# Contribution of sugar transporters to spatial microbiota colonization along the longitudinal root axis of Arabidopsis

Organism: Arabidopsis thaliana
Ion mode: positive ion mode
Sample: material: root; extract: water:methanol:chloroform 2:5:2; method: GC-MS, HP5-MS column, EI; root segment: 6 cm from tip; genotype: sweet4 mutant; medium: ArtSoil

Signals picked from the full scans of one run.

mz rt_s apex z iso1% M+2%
214.1 667 6.4e3 - - -
70.0 667 5.4e3 - - -
95.0 667 5.1e3 - - -
87.0 667 4.3e3 - - -
116.0 667 4.1e3 - - -
137.1 667 3.4e3 - - -
185.0 667 3.3e3 - - -
172.1 667 3.0e3 - - -
101.0 667 2.9e3 - - -
227.1 667 2.4e3 - - -
93.0 667 2.3e3 - - -
89.0 667 2.3e3 - - -
228.1 667 2.1e3 - - -
129.0 667 1.4e4 - - -
96.1 667 8.4e3 - - -
72.1 667 7.7e3 - - -
113.1 667 7.1e3 - - -
121.1 667 6.4e3 - - -
71.0 667 5.1e3 - - -
115.1 667 3.8e3 - - -
61.0 667 3.4e3 1 10 -
67.0 667 2.7e3 - - -
110.0 667 2.7e3 - - -
81.0 667 2.3e3 - - -
171.1 667 2.7e3 - - -
207.9 667 2.0e3 - - -
244.0 668 2.4e3 - - -
191.1 668 1.2e4 1 18 13
102.1 669 3.1e3 - - -
86.0 669 2.6e3 - - -
142.1 669 6.9e3 - - -
175.1 669 5.3e3 - - -
146.1 669 3.3e3 - - -
289.1 669 2.6e3 1 26 18
176.1 669 2.1e3 - - -
267.0 669 3.3e3 - - -
369.1 669 2.8e3 1 41 -
349.1 670 2.7e3 1 28 -
217.1 670 5.4e3 - - -
205.1 670 3.2e3 - - -
204.0 670 2.1e3 - - -
221.0 671 2.7e3 - - -
114.0 672 3.1e3 - - -
61.0 674 5.4e3 - - -
293.1 674 5.3e3 1 34 16
129.0 674 4.9e3 - - -
250.0 674 2.9e3 1 24 17
348.2 674 6.3e3 - - -
142.0 675 5.9e3 - - -
132.0 675 5.2e3 - - -
190.1 675 4.5e3 - - -
117.0 675 1.7e4 1 15 21
306.1 675 1.3e4 1 30 15
216.1 675 1.3e4 - - -
292.1 675 9.1e3 - - -
334.1 675 8.3e3 1 33 15
189.1 675 7.5e3 - - -
70.0 675 5.6e3 - - -
349.1 675 5.2e3 1 31 14
245.1 675 4.4e3 - - -
244.0 675 4.3e3 - - -
221.0 675 3.7e3 - - -
160.0 675 3.3e3 - - -
205.0 675 2.8e3 - - -
144.0 675 2.6e3 - - -
246.0 675 2.2e3 - - -
150.0 675 2.0e3 - - -
133.0 675 1.5e4 - - -
163.0 675 6.6e3 1 19 10
172.1 675 4.9e3 - - -
115.0 675 4.6e3 - - -
99.0 675 3.1e3 - - -
191.0 675 2.4e3 - - -
98.0 675 2.1e3 - - -
72.1 675 8.3e3 - - -
121.5 676 9.5e3 1 11 -
154.0 676 4.7e3 - - -
112.0 676 3.1e3 - - -
141.0 676 2.7e3 - - -
93.5 676 2.5e3 - - -
67.0 676 2.2e3 - - -
140.0 676 6.9e3 - - -
214.0 676 4.3e3 - - -
228.1 676 3.4e3 - - -
273.1 676 3.0e3 - - -
96.0 676 2.0e3 - - -
170.0 676 2.0e3 - - -
237.1 677 3.3e3 - - -
283.1 677 2.8e3 1 29 -
185.0 677 1.9e3 - - -
276.1 677 6.0e3 1 24 14
173.1 677 2.2e3 - - -
186.0 677 6.5e3 - - -
201.0 677 1.9e3 - - -
248.1 677 2.4e3 - - -
297.1 677 2.1e3 - - -
198.0 677 1.8e3 - - -
232.1 679 8.8e3 1 23 -
142.0 680 1.5e4 - - -
130.0 680 1.3e4 - - -
146.1 680 7.8e3 - - -
68.0 680 3.6e3 - - -
128.1 680 3.1e3 - - -
204.0 680 2.3e3 - - -
187.0 680 2.0e3 - - -
172.1 680 1.6e4 - - -
133.0 680 1.3e4 - - -
144.2 680 7.8e3 - - -
117.0 680 7.2e3 - - -
214.1 680 6.0e3 1 26 -
114.1 680 4.5e3 - - -
140.0 680 4.1e3 - - -
116.0 680 3.9e3 - - -
101.0 680 3.6e3 - - -
115.0 680 3.6e3 - - -
102.0 680 3.4e3 - - -
219.0 680 2.9e3 - - -
119.0 680 2.4e3 - - -
112.0 680 2.4e3 - - -
200.1 680 2.0e3 - - -
288.1 680 1.9e3 - - -
160.0 680 1.9e3 - - -
85.1 680 4.6e3 - - -
71.1 681 4.6e3 - - -
299.0 682 2.4e3 1 20 22
144.1 683 5.2e3 - - -
109.1 683 8.2e3 - - -
129.0 683 3.0e3 - - -
213.1 683 1.6e4 1 19 -
83.1 683 1.5e4 - - -
111.1 683 1.3e4 1 13 27
143.0 683 1.1e4 - - -
185.0 683 2.1e3 - - -
145.0 683 2.1e3 - - -
157.0 683 1.8e4 1 17 -
115.1 683 1.1e4 - - -
139.1 683 9.7e3 1 19 29
216.1 683 8.7e3 - - -
132.0 683 7.5e3 - - -
215.1 683 5.5e3 - - -
217.1 683 4.9e3 - - -
201.1 683 3.5e3 1 23 -
116.0 683 3.5e3 - - -
96.1 683 3.2e3 - - -
95.1 684 3.8e3 - - -
87.0 684 3.4e3 - - -
228.1 684 2.0e3 - - -
199.0 684 3.8e3 - - -
257.1 684 2.0e3 - - -
172.0 684 2.0e3 - - -
171.0 684 7.4e3 - - -
100.0 684 3.7e3 - - -
204.0 684 2.1e3 - - -
329.1 684 1.9e3 1 32 -
206.0 685 1.9e3 - - -
66.0 686 8.9e3 - - -
107.0 687 5.3e3 - - -
221.0 687 2.5e3 - - -
207.1 688 5.4e3 1 24 -
191.0 688 3.3e3 - - -
151.0 688 1.9e3 - - -
247.1 688 3.5e3 - - -
175.1 688 2.9e3 - - -
128.0 688 2.6e3 - - -
205.0 688 2.5e3 - - -
135.0 688 2.5e3 - - -
91.0 688 3.2e3 - - -
120.1 688 1.0e4 1 17 3
146.1 688 6.2e3 - - -
243.1 688 2.5e3 1 26 -
245.0 689 1.8e3 - - -
271.0 689 2.3e3 - - -
239.0 691 1.6e4 1 20 13
342.1 691 9.5e3 1 32 12
327.1 691 2.1e3 1 25 17
142.0 691 2.8e3 - - -
220.1 692 3.2e3 - - -
205.0 692 3.0e3 1 25 -
292.1 692 5.7e3 1 30 16
83.1 693 4.0e3 - - -
231.1 693 2.8e3 - - -
191.0 693 4.0e3 - - -
185.0 694 1.9e3 - - -
232.0 694 6.3e3 1 25 15
242.1 694 3.6e3 - - -
275.1 694 2.3e3 1 21 21
214.1 694 2.3e3 - - -
186.0 694 2.2e3 - - -
217.0 695 3.8e3 - - -
220.1 696 1.7e4 - - -
218.1 696 1.5e4 - - -
100.0 696 3.7e3 - - -
243.2 696 3.2e3 - - -
295.1 697 4.6e3 1 33 22
341.0 697 3.6e3 - - -
355.0 697 3.1e3 1 28 25
207.0 698 5.5e3 1 17 28
281.0 698 2.5e3 - - -
267.0 698 1.9e3 - - -
219.1 698 5.7e3 - - -
215.1 699 2.2e3 - - -
83.1 700 3.9e3 - - -
159.0 700 2.4e3 - - -
205.1 701 4.5e3 - - -
115.0 701 4.1e3 - - -
232.0 701 2.1e3 - - -
220.1 701 5.0e3 - - -
362.2 701 3.3e3 - - -
221.0 701 2.0e3 - - -
292.1 702 9.5e3 1 28 15
102.0 702 2.3e3 - - -
204.0 702 3.6e3 - - -
83.0 704 2.8e3 - - -
383.2 704 4.5e3 - - -
201.1 704 2.4e3 - - -
129.0 705 5.7e3 - - -
247.1 705 5.0e3 1 26 14
198.0 705 3.0e3 - - -
157.0 705 2.0e3 - - -
203.0 705 2.0e3 - - -
70.0 707 5.1e3 - - -
184.0 707 6.6e3 - - -
224.1 707 3.9e3 - - -
110.0 708 5.5e3 - - -
116.0 708 2.9e3 - - -
299.0 708 2.5e3 1 29 26
114.0 708 2.1e3 - - -
105.0 708 6.5e3 - - -
159.0 708 2.5e3 - - -
250.1 708 9.9e3 1 21 10
84.0 708 9.1e3 - - -
91.0 708 8.2e3 - - -
118.0 708 3.4e3 - - -
104.0 708 3.2e3 - - -
156.0 708 2.3e3 - - -
132.1 708 7.3e3 - - -
102.0 708 4.1e3 - - -
144.0 708 2.2e3 - - -
146.1 709 7.3e3 - - -
106.0 709 2.1e3 - - -
187.0 709 1.9e3 - - -
83.0 709 2.3e3 - - -
173.1 709 1.9e3 - - -
153.0 709 2.5e3 - - -
71.1 713 4.3e3 - - -
85.1 713 3.6e3 - - -
132.0 715 4.7e3 - - -
116.0 716 1.6e4 - - -
130.0 716 1.5e4 - - -
100.0 716 5.6e3 - - -
143.0 716 3.7e3 - - -
128.0 716 3.6e3 - - -
244.0 716 3.6e3 - - -
261.1 716 3.2e3 - - -
233.1 716 2.5e3 - - -
186.0 716 2.4e3 - - -
114.0 716 2.2e3 - - -
145.0 716 2.2e3 - - -
215.0 716 2.1e3 - - -
119.0 716 2.0e3 - - -
74.1 716 8.4e3 - - -
118.0 716 4.4e3 - - -
141.0 716 3.0e3 - - -
117.0 716 1.8e4 - - -
234.1 716 9.7e3 1 24 13
206.1 716 4.0e3 - - -
157.0 716 3.0e3 - - -
144.0 716 2.5e3 - - -
221.0 716 2.2e3 - - -
142.0 716 1.9e3 - - -
243.0 716 1.9e3 - - -
205.1 716 1.6e4 - - -
231.1 716 4.1e3 - - -
191.0 717 4.2e3 - - -
66.9 717 2.0e3 - - -
218.1 717 4.4e3 - - -
217.1 717 8.8e3 - - -
155.0 717 2.1e3 - - -
227.0 719 3.1e3 1 27 -
283.0 719 2.6e3 - - -
211.0 719 7.5e3 - - -
157.0 721 2.1e3 - - -
156.0 722 4.4e3 - - -
327.1 723 2.8e3 1 31 19
254.0 723 1.8e3 - - -
244.1 724 2.7e3 - - -
295.1 724 2.6e3 - - -
310.1 724 2.3e3 1 33 -
217.1 725 9.0e3 - - -
218.1 725 2.6e3 - - -
219.1 725 3.2e3 - - -
292.1 726 3.9e3 1 29 17
305.1 726 2.1e3 1 26 -
66.9 727 1.9e3 - - -
216.1 728 2.9e3 - - -
102.0 728 3.4e3 - - -
143.0 728 3.0e3 - - -
188.0 728 2.9e3 - - -
159.0 728 2.4e3 - - -
162.0 728 1.9e3 - - -
170.0 728 1.9e3 - - -
142.1 728 1.4e4 - - -
70.1 728 5.5e3 - - -
244.0 728 2.0e3 - - -
243.1 728 2.5e3 - - -
144.1 728 2.3e3 - - -
72.1 730 5.4e3 - - -
129.1 731 1.5e4 - - -
115.0 731 4.9e3 - - -
114.1 731 3.9e3 - - -
113.0 731 3.8e3 - - -
99.0 731 2.0e3 - - -
218.1 731 1.5e4 - - -
100.0 731 1.4e4 - - -
133.0 731 1.2e4 - - -
363.2 731 1.2e4 1 36 19
204.1 731 1.1e4 - - -
258.1 731 1.0e4 1 28 13
140.0 731 6.5e3 - - -
132.0 731 5.0e3 - - -
174.0 731 4.9e3 - - -
320.1 731 4.7e3 1 31 19
221.0 731 4.5e3 1 26 -
219.1 731 4.5e3 - - -
274.1 731 4.3e3 1 31 25
101.0 731 3.7e3 - - -
205.0 731 3.0e3 - - -
203.0 731 2.9e3 - - -
214.0 731 2.7e3 - - -
116.0 731 2.6e3 - - -
220.0 731 2.1e3 - - -
172.0 731 1.9e3 - - -
244.0 731 1.8e3 - - -
245.1 731 5.2e3 - - -
85.0 731 2.9e3 - - -
202.0 731 2.9e3 - - -
112.0 731 2.0e3 - - -
155.0 731 2.0e3 - - -
217.1 731 6.5e3 - - -
188.1 733 4.3e3 - - -
98.0 733 3.2e3 - - -
262.1 733 8.0e3 1 29 -
267.1 733 6.1e3 1 24 15
223.1 733 4.2e3 1 26 -
193.0 733 3.4e3 - - -
282.0 734 1.9e3 1 26 15
91.0 736 2.9e3 - - -
267.0 736 1.9e3 - - -
83.0 736 1.9e3 - - -
100.0 737 8.0e3 - - -
266.1 737 4.9e3 - - -
61.0 737 4.2e3 - - -
185.1 737 2.4e3 - - -
138.0 737 2.2e3 - - -
294.1 737 1.8e3 - - -
96.1 737 6.0e3 - - -
110.0 737 3.4e3 - - -
204.0 737 1.9e3 - - -
66.9 737 1.9e3 - - -
231.1 740 6.1e3 1 26 11
114.0 740 2.8e3 - - -
304.1 740 1.9e3 - - -
216.1 740 9.5e3 - - -
218.1 740 5.0e3 - - -
172.0 740 3.3e3 - - -
202.0 740 1.8e3 - - -
303.1 740 4.1e3 - - -
213.1 740 2.7e3 - - -
141.0 740 2.3e3 - - -
217.1 740 6.9e3 - - -
102.0 740 2.0e3 - - -
191.0 741 3.1e3 - - -
204.1 741 8.0e3 - - -
333.1 741 3.1e3 1 34 18
197.0 741 3.1e3 - - -
205.0 741 2.3e3 - - -
174.1 741 1.6e4 - - -
86.0 741 2.5e3 - - -
175.1 741 4.1e3 - - -
286.1 741 2.1e3 - - -
84.0 742 2.2e3 - - -
377.1 742 6.4e3 1 21 7
285.0 742 3.1e3 - - -
397.2 742 7.0e3 1 28 13
117.0 743 1.0e4 - - -
129.0 743 4.7e3 - - -
132.0 743 4.5e3 - - -
145.0 743 2.3e3 - - -
257.2 743 9.5e3 1 25 12
210.9 745 2.3e3 1 25 -
341.0 748 2.0e3 1 37 -
326.1 748 5.4e3 - - -
326.9 749 2.6e3 - - -
271.0 749 1.9e3 - - -
358.0 750 2.1e3 - - -
221.1 750 1.0e4 - - -
281.0 750 7.6e3 - - -
282.0 750 3.1e3 - - -
222.0 750 2.8e3 - - -
223.0 750 1.9e3 1 17 -
